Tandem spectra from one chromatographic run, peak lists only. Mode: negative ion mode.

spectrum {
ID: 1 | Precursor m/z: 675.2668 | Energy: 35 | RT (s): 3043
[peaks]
599.3607 (54)
631.2967 (3)
643.2709 (100)
}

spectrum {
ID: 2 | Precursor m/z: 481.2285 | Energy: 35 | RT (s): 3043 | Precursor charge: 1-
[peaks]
156.9557 (2)
174.9516 (5)
305.1078 (10)
401.3534 (4)
419.3381 (3)
421.2865 (6)
435.2736 (100)
436.3219 (2)
437.2084 (3)
463.4131 (16)
}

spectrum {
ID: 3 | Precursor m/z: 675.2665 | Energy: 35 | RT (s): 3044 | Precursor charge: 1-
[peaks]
599.3431 (15)
600.3484 (52)
643.3803 (35)
644.3169 (100)
}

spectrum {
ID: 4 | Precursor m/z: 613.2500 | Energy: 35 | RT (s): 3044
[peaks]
193.0051 (46)
235.0679 (23)
275.2332 (42)
337.2125 (66)
355.1329 (24)
467.4548 (37)
468.2960 (100)
469.3411 (31)
507.3303 (66)
510.3174 (22)
511.3391 (10)
557.4004 (17)
569.3513 (14)
595.3096 (29)
}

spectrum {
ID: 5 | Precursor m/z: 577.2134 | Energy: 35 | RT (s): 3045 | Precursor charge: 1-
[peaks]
241.0462 (37)
299.1706 (4)
403.2500 (5)
417.1221 (3)
445.1966 (17)
499.6030 (2)
501.2422 (2)
517.3461 (53)
531.3694 (5)
533.4503 (7)
535.2610 (100)
547.4890 (3)
554.9410 (2)
559.5200 (10)
}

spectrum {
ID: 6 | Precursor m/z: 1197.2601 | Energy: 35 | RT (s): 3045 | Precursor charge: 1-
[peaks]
564.3274 (34)
632.2838 (26)
701.1632 (30)
702.0852 (19)
777.3607 (17)
778.1329 (41)
960.2087 (14)
1021.6256 (35)
1116.4945 (18)
1120.8737 (28)
1135.6007 (100)
1152.3669 (58)
1153.4667 (91)
1178.6191 (18)
}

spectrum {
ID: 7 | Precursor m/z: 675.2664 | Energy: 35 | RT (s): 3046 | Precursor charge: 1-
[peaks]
599.3672 (42)
600.3458 (53)
643.2978 (100)
644.2657 (99)
}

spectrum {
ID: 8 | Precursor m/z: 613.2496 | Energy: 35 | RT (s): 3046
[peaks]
192.9342 (60)
235.1067 (37)
275.1717 (89)
337.2281 (91)
355.1800 (42)
437.2481 (11)
467.3224 (55)
468.2823 (100)
469.3154 (26)
507.3171 (81)
510.3922 (19)
557.3429 (35)
594.6489 (10)
595.3836 (18)
}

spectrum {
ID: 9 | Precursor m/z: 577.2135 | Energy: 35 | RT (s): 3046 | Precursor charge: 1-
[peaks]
241.1031 (29)
299.3081 (4)
329.1099 (3)
341.1209 (3)
355.2692 (3)
387.2674 (3)
401.4088 (3)
445.2678 (10)
517.2247 (56)
533.3895 (3)
535.2872 (100)
559.3636 (12)
}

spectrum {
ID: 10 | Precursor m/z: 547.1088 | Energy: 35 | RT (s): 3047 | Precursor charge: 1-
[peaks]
155.0780 (27)
199.1151 (89)
241.1764 (100)
242.1991 (26)
300.2092 (50)
305.0479 (24)
325.2618 (31)
343.8693 (22)
459.3501 (27)
487.3239 (33)
503.3342 (35)
504.2621 (42)
511.5854 (33)
533.8664 (39)
}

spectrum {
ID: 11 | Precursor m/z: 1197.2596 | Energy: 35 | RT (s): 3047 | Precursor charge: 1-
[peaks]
381.2939 (37)
458.2046 (100)
546.8407 (14)
552.2767 (26)
562.4518 (14)
577.3044 (36)
730.4909 (29)
877.8110 (20)
916.7328 (16)
927.6064 (26)
1020.3802 (47)
1021.3965 (17)
1152.2214 (14)
1178.3287 (37)
}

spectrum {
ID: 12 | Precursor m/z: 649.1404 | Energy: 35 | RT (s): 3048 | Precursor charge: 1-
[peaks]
343.3157 (15)
438.7017 (7)
473.4726 (100)
474.4584 (30)
571.3224 (9)
587.5958 (17)
605.6782 (8)
613.3705 (22)
614.6733 (8)
616.5410 (9)
617.4084 (52)
619.4866 (9)
631.3568 (75)
632.5223 (23)
}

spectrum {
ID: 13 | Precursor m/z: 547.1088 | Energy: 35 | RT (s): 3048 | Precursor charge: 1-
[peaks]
199.0620 (100)
213.1274 (45)
214.1635 (20)
241.1957 (72)
242.1783 (46)
308.3239 (22)
325.1818 (55)
385.2288 (50)
386.2896 (38)
459.3802 (15)
488.2989 (18)
511.3784 (25)
521.3425 (16)
529.4984 (19)
}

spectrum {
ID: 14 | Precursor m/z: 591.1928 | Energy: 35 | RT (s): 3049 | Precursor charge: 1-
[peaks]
269.1885 (47)
270.1061 (36)
291.2195 (24)
415.4168 (100)
427.2048 (14)
445.3145 (50)
475.7796 (29)
499.3907 (17)
507.5034 (33)
511.3257 (14)
548.4454 (69)
549.2501 (14)
572.4055 (28)
573.4262 (33)
}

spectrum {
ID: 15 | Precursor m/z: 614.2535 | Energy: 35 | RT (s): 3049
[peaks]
193.0152 (60)
235.0912 (31)
275.2331 (78)
276.1298 (20)
337.1642 (100)
338.1907 (22)
355.1294 (30)
469.4040 (12)
507.2952 (94)
508.3237 (25)
557.3549 (34)
558.3718 (17)
569.4406 (10)
595.4316 (10)
}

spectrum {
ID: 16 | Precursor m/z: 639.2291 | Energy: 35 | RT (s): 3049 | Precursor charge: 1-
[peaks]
199.1095 (7)
241.1412 (4)
277.1446 (5)
307.2283 (3)
439.2382 (100)
457.2506 (66)
463.3868 (7)
475.3521 (27)
507.3678 (10)
536.4077 (3)
549.3753 (3)
595.3444 (3)
621.3807 (7)
}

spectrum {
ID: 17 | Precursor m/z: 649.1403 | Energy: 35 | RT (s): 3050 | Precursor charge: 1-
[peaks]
455.3928 (12)
472.7119 (14)
473.3653 (100)
474.3533 (30)
547.7275 (8)
570.1855 (8)
573.3459 (8)
587.4282 (17)
606.4230 (7)
607.2053 (10)
617.5720 (27)
619.1853 (10)
631.4320 (71)
632.4131 (27)
}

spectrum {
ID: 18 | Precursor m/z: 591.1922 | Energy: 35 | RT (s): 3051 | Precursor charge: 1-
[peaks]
251.1083 (56)
269.2216 (70)
270.1917 (55)
271.1482 (45)
415.3521 (86)
445.1935 (97)
499.1749 (46)
505.6083 (46)
531.5032 (34)
545.1979 (19)
548.1468 (49)
549.5185 (84)
563.3528 (41)
573.4647 (100)
}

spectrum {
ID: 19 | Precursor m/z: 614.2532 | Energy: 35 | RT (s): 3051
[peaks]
193.0653 (73)
235.0426 (38)
257.1698 (10)
275.2150 (70)
276.3090 (21)
337.1780 (100)
338.2192 (17)
355.1191 (28)
507.3642 (71)
508.3522 (34)
557.3524 (25)
558.1921 (14)
595.3940 (10)
596.3420 (9)
}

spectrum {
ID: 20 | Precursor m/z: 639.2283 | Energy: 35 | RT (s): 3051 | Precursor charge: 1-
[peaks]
199.2012 (13)
241.0795 (2)
277.1439 (3)
307.1843 (4)
325.1483 (4)
343.1630 (4)
401.4816 (3)
439.1849 (100)
457.2949 (77)
463.4423 (6)
475.2546 (18)
507.2516 (7)
595.5025 (8)
621.3895 (12)
}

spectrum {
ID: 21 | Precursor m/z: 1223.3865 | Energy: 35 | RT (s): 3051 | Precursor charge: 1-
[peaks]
564.4517 (31)
737.4301 (48)
864.5406 (56)
892.0580 (25)
923.3389 (70)
1102.6207 (100)
1159.8762 (23)
1179.1731 (73)
1190.6575 (78)
1204.5796 (63)
1205.4658 (50)
}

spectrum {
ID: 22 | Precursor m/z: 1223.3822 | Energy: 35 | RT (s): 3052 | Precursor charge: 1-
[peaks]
613.4144 (20)
779.6165 (21)
817.7898 (28)
886.5135 (42)
905.0312 (34)
906.6290 (25)
931.4468 (12)
1030.5526 (20)
1046.5291 (13)
1137.0825 (17)
1144.9546 (43)
1160.3619 (12)
1179.2554 (100)
1204.5470 (36)
}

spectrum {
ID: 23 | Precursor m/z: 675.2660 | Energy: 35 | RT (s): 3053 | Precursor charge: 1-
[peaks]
591.3644 (3)
599.5132 (8)
600.4311 (43)
601.3968 (31)
617.2790 (4)
633.3344 (96)
635.2963 (3)
644.2526 (100)
645.3131 (61)
}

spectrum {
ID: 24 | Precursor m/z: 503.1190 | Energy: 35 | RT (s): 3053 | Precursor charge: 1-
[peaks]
284.1121 (6)
285.2024 (2)
298.2216 (10)
299.1457 (42)
300.2033 (23)
341.2818 (2)
488.2136 (100)
489.2827 (47)
}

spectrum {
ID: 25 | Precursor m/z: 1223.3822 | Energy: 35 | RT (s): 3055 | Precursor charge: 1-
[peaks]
501.3006 (3)
546.7452 (2)
547.6093 (3)
599.2587 (21)
625.4434 (3)
643.2710 (32)
675.2772 (100)
682.4171 (6)
880.3059 (5)
931.3937 (3)
1138.1654 (5)
1180.5353 (5)
1203.8948 (3)
}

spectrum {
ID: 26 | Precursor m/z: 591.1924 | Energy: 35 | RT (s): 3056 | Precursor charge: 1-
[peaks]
235.0620 (20)
295.2899 (34)
299.1723 (30)
334.9811 (22)
415.3366 (100)
433.2012 (29)
445.3077 (96)
517.5138 (18)
520.6882 (18)
531.3784 (40)
532.4695 (25)
547.7720 (37)
548.3901 (20)
573.5699 (65)
}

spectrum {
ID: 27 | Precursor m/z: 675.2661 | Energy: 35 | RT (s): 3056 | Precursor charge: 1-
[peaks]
591.2740 (4)
599.3437 (4)
600.4073 (34)
601.3699 (14)
617.3387 (3)
633.2628 (100)
644.2787 (85)
645.2979 (37)
}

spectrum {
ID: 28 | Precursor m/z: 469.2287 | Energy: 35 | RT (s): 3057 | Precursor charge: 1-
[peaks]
325.1948 (2)
423.2940 (100)
}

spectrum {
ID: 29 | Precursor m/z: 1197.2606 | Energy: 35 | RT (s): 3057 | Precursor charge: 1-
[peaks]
452.0550 (47)
711.2242 (51)
741.4520 (45)
830.2966 (77)
919.6622 (53)
969.0326 (51)
987.2844 (50)
1035.2214 (56)
1077.6571 (42)
1111.5063 (51)
1135.5640 (100)
1153.2677 (42)
1166.5596 (95)
1180.5614 (83)
}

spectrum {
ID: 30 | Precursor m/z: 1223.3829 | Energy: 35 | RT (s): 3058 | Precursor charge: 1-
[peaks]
599.6035 (34)
601.0444 (13)
643.2930 (38)
663.5465 (9)
675.4020 (100)
805.5154 (24)
815.2175 (17)
881.2330 (14)
993.4761 (9)
1043.4279 (11)
1103.2054 (15)
1169.3867 (24)
1179.3279 (48)
1207.1956 (27)
}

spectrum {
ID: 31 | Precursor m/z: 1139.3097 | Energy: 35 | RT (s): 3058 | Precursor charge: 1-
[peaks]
521.4988 (75)
537.1924 (21)
735.2818 (39)
769.4490 (20)
805.8448 (42)
927.4690 (56)
933.2679 (52)
943.6249 (18)
961.1959 (71)
1094.8210 (28)
1097.5627 (17)
1109.8804 (43)
1120.3832 (18)
1121.7070 (100)
}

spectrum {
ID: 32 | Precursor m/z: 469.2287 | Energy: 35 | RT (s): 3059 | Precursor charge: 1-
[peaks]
325.1503 (2)
423.2541 (100)
}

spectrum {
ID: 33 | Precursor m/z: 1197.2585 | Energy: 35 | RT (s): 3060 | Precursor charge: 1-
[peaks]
503.0917 (72)
546.9023 (25)
605.2712 (100)
650.3102 (34)
709.3959 (28)
717.2401 (19)
747.2235 (18)
837.0679 (18)
1039.0903 (42)
1040.7292 (28)
1109.2351 (48)
1149.2275 (29)
1153.4580 (53)
1167.5934 (29)
}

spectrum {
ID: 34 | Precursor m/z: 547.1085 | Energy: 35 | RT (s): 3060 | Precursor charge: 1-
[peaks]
199.1025 (7)
241.0304 (4)
253.0829 (11)
254.0860 (12)
255.2223 (3)
299.2101 (42)
300.1522 (20)
301.1414 (32)
326.2288 (3)
503.0482 (82)
504.4152 (17)
505.2077 (100)
513.2856 (3)
531.1558 (7)
}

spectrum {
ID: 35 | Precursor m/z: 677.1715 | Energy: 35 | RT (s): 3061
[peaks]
591.4053 (3)
600.2679 (28)
601.4222 (8)
633.2560 (100)
644.2560 (65)
645.2996 (12)
659.1776 (2)
}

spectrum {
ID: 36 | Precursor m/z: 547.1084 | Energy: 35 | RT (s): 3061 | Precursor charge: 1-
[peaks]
199.1699 (29)
241.0715 (45)
253.2138 (100)
254.3084 (96)
255.1808 (28)
262.7889 (39)
295.3215 (31)
307.2587 (73)
325.9780 (53)
386.4365 (38)
423.1546 (26)
445.8815 (38)
469.7094 (23)
504.5392 (85)
}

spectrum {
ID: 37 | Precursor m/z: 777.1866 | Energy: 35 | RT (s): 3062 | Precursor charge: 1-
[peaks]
733.3192 (100)
}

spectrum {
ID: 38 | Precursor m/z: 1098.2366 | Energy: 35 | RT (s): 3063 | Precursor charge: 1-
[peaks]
524.4718 (38)
563.3835 (27)
664.5203 (28)
825.2236 (28)
890.6306 (38)
911.3937 (38)
920.9846 (68)
922.5552 (100)
933.6417 (30)
1011.5676 (42)
1053.4202 (37)
1054.5083 (75)
1066.7065 (40)
1080.6416 (32)
}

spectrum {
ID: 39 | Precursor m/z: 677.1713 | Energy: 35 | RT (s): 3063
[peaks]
591.2579 (3)
600.4058 (14)
601.3886 (3)
633.2548 (100)
644.2321 (31)
645.3840 (7)
}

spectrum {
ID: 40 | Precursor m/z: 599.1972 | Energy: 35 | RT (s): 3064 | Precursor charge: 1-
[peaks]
199.1285 (16)
285.1459 (9)
373.1445 (3)
399.1960 (86)
416.6550 (2)
417.2791 (11)
423.4337 (2)
555.2833 (100)
581.2961 (9)
}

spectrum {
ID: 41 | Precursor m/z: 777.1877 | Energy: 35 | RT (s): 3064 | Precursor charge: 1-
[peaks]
733.2292 (100)
}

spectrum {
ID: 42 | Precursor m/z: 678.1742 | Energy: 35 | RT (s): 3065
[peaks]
592.1472 (3)
601.4311 (7)
602.3724 (3)
617.3637 (3)
618.1953 (2)
633.2050 (22)
634.2880 (100)
645.2627 (27)
646.3358 (5)
659.3630 (4)
660.4868 (3)
}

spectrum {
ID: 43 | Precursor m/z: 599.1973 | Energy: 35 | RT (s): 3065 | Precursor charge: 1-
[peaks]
199.1336 (18)
241.1510 (2)
285.1686 (10)
373.1462 (6)
399.2310 (81)
417.2462 (12)
422.5129 (3)
467.2238 (2)
555.2830 (100)
580.7162 (2)
581.4525 (8)
}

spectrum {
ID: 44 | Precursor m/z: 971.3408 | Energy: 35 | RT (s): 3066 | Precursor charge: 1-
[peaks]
430.2285 (14)
629.1702 (18)
791.5561 (15)
795.3305 (55)
809.0921 (20)
827.5828 (42)
865.4650 (17)
883.4274 (100)
889.8006 (14)
925.4920 (16)
927.0116 (62)
939.2870 (19)
952.6011 (35)
953.4946 (30)
}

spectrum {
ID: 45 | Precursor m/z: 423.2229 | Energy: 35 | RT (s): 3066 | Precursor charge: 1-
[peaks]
160.9836 (8)
233.1264 (3)
291.1610 (100)
}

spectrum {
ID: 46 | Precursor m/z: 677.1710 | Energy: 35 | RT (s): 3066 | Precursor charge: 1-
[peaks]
592.3163 (5)
601.4700 (3)
633.4068 (20)
634.3264 (100)
645.3361 (10)
646.4579 (6)
659.4513 (4)
660.3183 (3)
}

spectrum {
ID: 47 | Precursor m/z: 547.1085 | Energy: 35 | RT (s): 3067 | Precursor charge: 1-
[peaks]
199.0800 (5)
241.1271 (6)
253.1750 (21)
295.0515 (3)
299.1125 (67)
325.0872 (2)
341.1240 (2)
502.5921 (16)
503.2310 (100)
529.3568 (3)
}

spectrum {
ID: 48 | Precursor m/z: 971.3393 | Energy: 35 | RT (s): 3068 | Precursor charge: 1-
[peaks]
315.3850 (35)
571.4081 (24)
615.3327 (57)
749.4261 (37)
787.4635 (44)
882.8535 (56)
883.5214 (30)
907.6629 (33)
909.6657 (24)
926.7789 (42)
927.3845 (100)
935.3823 (35)
952.6275 (48)
953.3210 (43)
}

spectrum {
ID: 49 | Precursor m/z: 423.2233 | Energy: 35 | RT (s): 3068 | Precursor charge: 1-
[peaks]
161.0296 (10)
233.0710 (2)
291.2366 (100)
}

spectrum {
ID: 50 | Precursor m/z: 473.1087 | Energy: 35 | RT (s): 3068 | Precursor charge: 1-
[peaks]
268.1661 (19)
269.0709 (100)
270.1775 (3)
413.1634 (17)
}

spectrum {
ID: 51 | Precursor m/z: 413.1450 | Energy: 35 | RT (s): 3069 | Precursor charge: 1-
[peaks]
179.1072 (6)
193.9384 (18)
209.0976 (100)
}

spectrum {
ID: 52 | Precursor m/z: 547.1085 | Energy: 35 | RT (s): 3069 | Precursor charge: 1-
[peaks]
199.1862 (2)
241.2865 (5)
253.0698 (27)
269.1699 (2)
295.0977 (4)
299.1239 (52)
325.2196 (2)
385.1631 (3)
503.0287 (100)
}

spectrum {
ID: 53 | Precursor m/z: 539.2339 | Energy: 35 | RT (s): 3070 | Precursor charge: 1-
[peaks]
175.0890 (23)
200.9690 (15)
237.1675 (28)
335.2537 (100)
337.2999 (17)
367.4555 (14)
395.2260 (80)
421.2704 (17)
479.2791 (32)
494.3176 (11)
495.4397 (12)
503.2700 (15)
520.7095 (46)
521.3971 (84)
}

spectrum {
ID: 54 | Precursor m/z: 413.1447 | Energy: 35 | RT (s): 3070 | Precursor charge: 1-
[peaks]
179.0218 (7)
194.0859 (19)
209.1427 (100)
}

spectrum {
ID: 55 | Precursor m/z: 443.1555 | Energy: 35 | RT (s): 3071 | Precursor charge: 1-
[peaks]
263.2992 (13)
269.1591 (10)
290.2196 (13)
292.8405 (10)
299.1631 (35)
326.0945 (13)
327.2532 (100)
370.2342 (7)
397.1919 (6)
398.3251 (18)
399.1375 (5)
405.2205 (5)
424.3897 (14)
428.2243 (99)
}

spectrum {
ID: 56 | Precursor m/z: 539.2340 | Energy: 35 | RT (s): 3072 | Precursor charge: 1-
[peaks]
175.0227 (18)
203.0047 (16)
237.0745 (25)
335.1157 (100)
359.1932 (7)
395.3160 (55)
401.3285 (12)
413.2310 (27)
479.2642 (28)
495.3701 (21)
497.0945 (9)
518.4106 (6)
520.6033 (10)
521.4330 (39)
}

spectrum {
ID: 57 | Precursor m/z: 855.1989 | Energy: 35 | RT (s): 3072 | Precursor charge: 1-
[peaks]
591.2748 (26)
609.6103 (11)
655.3981 (13)
681.4269 (13)
688.4584 (8)
692.8947 (10)
699.3907 (32)
766.3672 (13)
794.4615 (8)
808.9833 (13)
810.2521 (100)
811.3409 (38)
836.4993 (20)
838.3022 (10)
}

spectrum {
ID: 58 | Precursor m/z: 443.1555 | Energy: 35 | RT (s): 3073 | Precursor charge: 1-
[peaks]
269.0044 (10)
299.2383 (10)
311.3791 (5)
323.3048 (4)
326.3419 (7)
327.3074 (89)
328.3353 (12)
380.4325 (6)
398.4353 (6)
399.7175 (5)
424.0272 (7)
425.2180 (9)
428.1945 (100)
428.9687 (6)
}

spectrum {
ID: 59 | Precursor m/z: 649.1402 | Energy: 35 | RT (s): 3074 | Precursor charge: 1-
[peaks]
292.3031 (40)
425.4752 (16)
472.3389 (91)
473.4498 (59)
487.3629 (15)
586.4051 (12)
587.4011 (13)
588.3386 (15)
604.3826 (30)
605.3672 (47)
612.4598 (20)
613.5782 (41)
630.2610 (59)
631.2750 (100)
}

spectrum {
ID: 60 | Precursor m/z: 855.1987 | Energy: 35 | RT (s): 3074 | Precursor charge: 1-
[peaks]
457.2321 (12)
463.4286 (11)
537.2250 (15)
591.2300 (37)
681.2859 (42)
699.4625 (42)
706.2455 (19)
708.3312 (11)
766.4765 (15)
787.4865 (15)
810.2562 (100)
811.2761 (63)
819.6036 (16)
837.3814 (37)
}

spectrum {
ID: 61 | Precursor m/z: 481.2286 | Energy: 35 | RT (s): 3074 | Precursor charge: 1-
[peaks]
143.1370 (8)
156.9484 (9)
174.9911 (35)
239.1774 (8)
305.2999 (42)
337.2110 (19)
363.3428 (11)
419.2495 (22)
421.2996 (42)
434.3094 (9)
435.2605 (52)
437.2173 (15)
462.7270 (10)
463.3850 (100)
}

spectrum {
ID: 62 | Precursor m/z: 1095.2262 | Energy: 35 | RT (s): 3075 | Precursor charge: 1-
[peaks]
585.4749 (10)
619.7427 (12)
717.3218 (13)
821.4229 (13)
879.6180 (15)
919.3855 (100)
1004.4241 (19)
1006.4971 (11)
1014.5151 (19)
1035.5610 (10)
1050.6946 (22)
1051.6139 (23)
1076.5494 (22)
1077.4226 (35)
}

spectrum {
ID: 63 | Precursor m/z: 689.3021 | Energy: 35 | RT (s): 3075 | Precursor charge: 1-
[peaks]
337.1990 (4)
508.3985 (3)
525.3901 (3)
526.5723 (16)
527.5831 (3)
589.3900 (100)
645.3507 (2)
657.3021 (7)
671.2878 (2)
}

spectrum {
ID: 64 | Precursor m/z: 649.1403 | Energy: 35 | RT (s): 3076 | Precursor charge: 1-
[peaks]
451.3514 (11)
472.1438 (34)
473.4239 (53)
503.2827 (11)
587.2888 (12)
588.5460 (31)
589.5123 (21)
604.3368 (18)
605.3229 (26)
612.3100 (11)
613.3917 (26)
627.3082 (12)
630.3683 (34)
631.4282 (100)
}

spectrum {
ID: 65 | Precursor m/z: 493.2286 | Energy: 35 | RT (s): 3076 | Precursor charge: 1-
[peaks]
447.2626 (100)
}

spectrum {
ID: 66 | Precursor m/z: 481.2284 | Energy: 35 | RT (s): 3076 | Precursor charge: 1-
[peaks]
142.8412 (10)
160.9382 (14)
175.0553 (30)
233.1425 (8)
293.1384 (20)
305.2728 (63)
337.2552 (45)
363.3715 (21)
401.4894 (13)
419.2926 (14)
421.3402 (59)
435.2932 (65)
436.8201 (9)
463.3510 (100)
}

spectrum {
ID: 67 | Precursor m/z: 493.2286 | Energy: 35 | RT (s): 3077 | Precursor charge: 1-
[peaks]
269.1925 (8)
283.2235 (14)
301.3647 (9)
313.3067 (10)
327.3757 (8)
330.6839 (9)
331.6973 (6)
414.0999 (9)
447.3482 (45)
448.3909 (100)
450.3488 (18)
458.4456 (8)
475.4341 (35)
476.3788 (30)
}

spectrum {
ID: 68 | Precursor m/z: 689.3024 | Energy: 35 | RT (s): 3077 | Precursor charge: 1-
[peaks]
337.1992 (3)
525.5448 (7)
526.5133 (18)
589.4081 (100)
657.2837 (6)
}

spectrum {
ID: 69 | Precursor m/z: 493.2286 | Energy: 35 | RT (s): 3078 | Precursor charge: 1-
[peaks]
447.2739 (100)
}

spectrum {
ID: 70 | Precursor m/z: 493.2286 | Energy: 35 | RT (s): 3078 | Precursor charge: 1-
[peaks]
141.8580 (18)
259.2665 (17)
283.1716 (19)
301.1731 (66)
322.3436 (29)
331.2589 (27)
362.4185 (46)
376.3389 (25)
388.2821 (18)
432.2689 (21)
448.4204 (98)
458.1833 (24)
475.4814 (52)
476.4090 (100)
}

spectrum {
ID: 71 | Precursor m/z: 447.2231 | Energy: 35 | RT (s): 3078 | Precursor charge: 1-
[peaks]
136.8596 (2)
142.9882 (4)
149.0572 (2)
159.0271 (7)
161.0570 (56)
219.0775 (2)
233.1103 (7)
279.3287 (9)
293.2497 (6)
315.2551 (100)
}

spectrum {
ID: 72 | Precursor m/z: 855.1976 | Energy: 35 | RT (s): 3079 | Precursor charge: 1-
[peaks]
439.2273 (8)
503.6744 (8)
575.8157 (8)
591.1729 (22)
623.3064 (10)
663.1747 (11)
681.2169 (13)
699.3058 (17)
700.4769 (8)
769.5983 (7)
786.8953 (12)
811.2416 (100)
812.3085 (23)
837.1343 (31)
}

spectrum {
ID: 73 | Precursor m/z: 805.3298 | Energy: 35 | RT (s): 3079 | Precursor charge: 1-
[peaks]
773.3640 (100)
}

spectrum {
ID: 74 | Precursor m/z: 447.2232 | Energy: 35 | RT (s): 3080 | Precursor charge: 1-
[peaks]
131.0922 (3)
142.8980 (3)
148.9285 (3)
158.8444 (4)
160.9234 (63)
233.1541 (9)
293.0779 (5)
315.1665 (100)
}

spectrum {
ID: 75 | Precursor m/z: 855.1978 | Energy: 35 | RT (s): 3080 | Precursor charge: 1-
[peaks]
537.2491 (15)
538.3284 (17)
549.4871 (17)
591.2135 (53)
603.0205 (16)
623.3133 (16)
679.7202 (23)
681.1734 (59)
699.2700 (98)
811.3607 (100)
812.3589 (89)
823.3540 (24)
837.1935 (89)
838.2390 (32)
}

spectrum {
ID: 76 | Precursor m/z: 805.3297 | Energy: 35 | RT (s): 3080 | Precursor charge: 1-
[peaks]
773.3715 (100)
}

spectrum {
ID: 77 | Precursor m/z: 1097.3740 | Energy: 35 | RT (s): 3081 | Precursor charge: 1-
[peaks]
533.3233 (26)
545.3548 (52)
612.2394 (23)
783.2152 (29)
827.9500 (16)
919.2958 (54)
920.5702 (64)
921.6373 (100)
976.4084 (23)
1011.1033 (21)
1053.4824 (79)
1076.4668 (22)
1078.7545 (94)
1079.7234 (56)
}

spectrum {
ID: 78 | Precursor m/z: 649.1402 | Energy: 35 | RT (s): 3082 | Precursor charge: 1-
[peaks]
313.9352 (17)
472.3615 (17)
473.4828 (60)
474.4837 (17)
518.2911 (14)
587.4216 (20)
589.6609 (19)
590.5978 (17)
605.2441 (29)
606.2563 (43)
613.4734 (38)
614.3152 (20)
631.3537 (100)
632.4964 (55)
}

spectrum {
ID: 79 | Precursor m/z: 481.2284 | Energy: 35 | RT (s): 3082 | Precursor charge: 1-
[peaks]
437.3213 (100)
447.2897 (7)
}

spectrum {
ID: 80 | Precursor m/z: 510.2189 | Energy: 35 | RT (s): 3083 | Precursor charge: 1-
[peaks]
283.1426 (30)
305.2578 (44)
306.1797 (59)
347.3577 (67)
377.3875 (19)
378.2110 (26)
423.3203 (51)
434.3630 (45)
448.4055 (57)
465.8676 (25)
466.5352 (44)
478.3007 (63)
491.4411 (100)
492.3305 (90)
}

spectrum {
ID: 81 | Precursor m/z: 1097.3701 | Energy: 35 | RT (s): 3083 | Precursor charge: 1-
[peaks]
587.4662 (17)
656.1168 (33)
703.5765 (21)
805.1259 (24)
919.7782 (30)
920.5234 (70)
921.5997 (100)
965.5928 (33)
1011.4500 (42)
1025.9739 (20)
1047.2473 (23)
1053.5549 (30)
1078.1941 (17)
1079.2626 (72)
}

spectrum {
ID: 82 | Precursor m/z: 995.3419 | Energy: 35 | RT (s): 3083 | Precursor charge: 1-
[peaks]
652.9583 (17)
788.2791 (23)
789.2345 (33)
819.4360 (19)
845.3132 (18)
874.8049 (9)
890.0303 (15)
907.7675 (12)
909.3044 (13)
932.3760 (18)
950.2942 (100)
951.2146 (87)
975.5994 (12)
976.6602 (29)
}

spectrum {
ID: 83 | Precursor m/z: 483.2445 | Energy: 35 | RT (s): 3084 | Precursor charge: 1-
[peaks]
437.2619 (100)
447.3299 (8)
}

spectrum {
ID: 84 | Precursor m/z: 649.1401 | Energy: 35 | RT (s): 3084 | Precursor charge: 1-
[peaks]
472.5388 (8)
473.3841 (61)
474.3927 (18)
524.3660 (11)
587.0701 (11)
588.1695 (22)
589.4058 (12)
590.3856 (17)
605.3625 (22)
606.3376 (16)
613.3339 (18)
614.3135 (24)
631.2476 (100)
632.3662 (40)
}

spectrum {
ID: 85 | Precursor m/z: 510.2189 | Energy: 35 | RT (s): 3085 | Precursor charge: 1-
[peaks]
281.1986 (41)
283.1075 (31)
305.1981 (100)
306.2057 (26)
377.2819 (29)
434.3601 (30)
448.4519 (33)
449.3624 (73)
465.6797 (74)
466.4951 (61)
478.2589 (84)
481.1829 (27)
491.2723 (61)
492.3430 (65)
}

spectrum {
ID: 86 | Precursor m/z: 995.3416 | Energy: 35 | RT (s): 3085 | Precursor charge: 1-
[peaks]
563.1063 (7)
605.4538 (17)
629.3046 (7)
653.3208 (14)
677.2582 (7)
759.9739 (7)
787.6720 (8)
789.3628 (10)
863.5319 (22)
907.3967 (8)
951.2247 (100)
959.2546 (8)
963.3652 (19)
977.5015 (7)
}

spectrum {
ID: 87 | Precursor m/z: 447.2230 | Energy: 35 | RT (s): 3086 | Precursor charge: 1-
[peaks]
143.0248 (5)
148.9645 (7)
159.0291 (4)
160.9707 (55)
162.0181 (3)
191.0900 (4)
233.0659 (6)
293.1806 (5)
315.1522 (100)
316.1242 (16)
}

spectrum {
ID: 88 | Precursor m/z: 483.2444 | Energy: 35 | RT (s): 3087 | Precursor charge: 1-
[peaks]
437.2290 (100)
438.3557 (67)
447.3889 (5)
448.3068 (7)
}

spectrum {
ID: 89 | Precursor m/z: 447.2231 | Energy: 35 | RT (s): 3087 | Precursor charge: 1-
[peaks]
130.9718 (3)
142.9200 (3)
148.8724 (4)
158.9366 (4)
160.9429 (54)
161.9279 (4)
191.0256 (4)
233.0814 (7)
279.3116 (3)
293.0663 (5)
315.1360 (100)
316.2250 (17)
}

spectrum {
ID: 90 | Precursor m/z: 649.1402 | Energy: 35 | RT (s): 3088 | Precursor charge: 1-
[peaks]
473.2784 (22)
474.3878 (61)
475.4783 (26)
505.3353 (40)
526.0842 (12)
589.4223 (34)
590.3549 (14)
591.5422 (24)
606.4527 (19)
607.3547 (19)
613.6470 (17)
614.5853 (36)
632.5456 (100)
633.4490 (41)
}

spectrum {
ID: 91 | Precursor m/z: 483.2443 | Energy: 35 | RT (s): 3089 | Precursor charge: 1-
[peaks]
437.2917 (82)
438.2757 (100)
440.5347 (3)
448.4628 (12)
}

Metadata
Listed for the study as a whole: Petroselinum crispum, blank sample
Acquired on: LTQ-FT (Thermo Fisher Scientific)
This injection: tissue: shoot; organism: Petroselinum crispum; cultivar: Paramount
Study: LC-MS analysis of parsley
Accession: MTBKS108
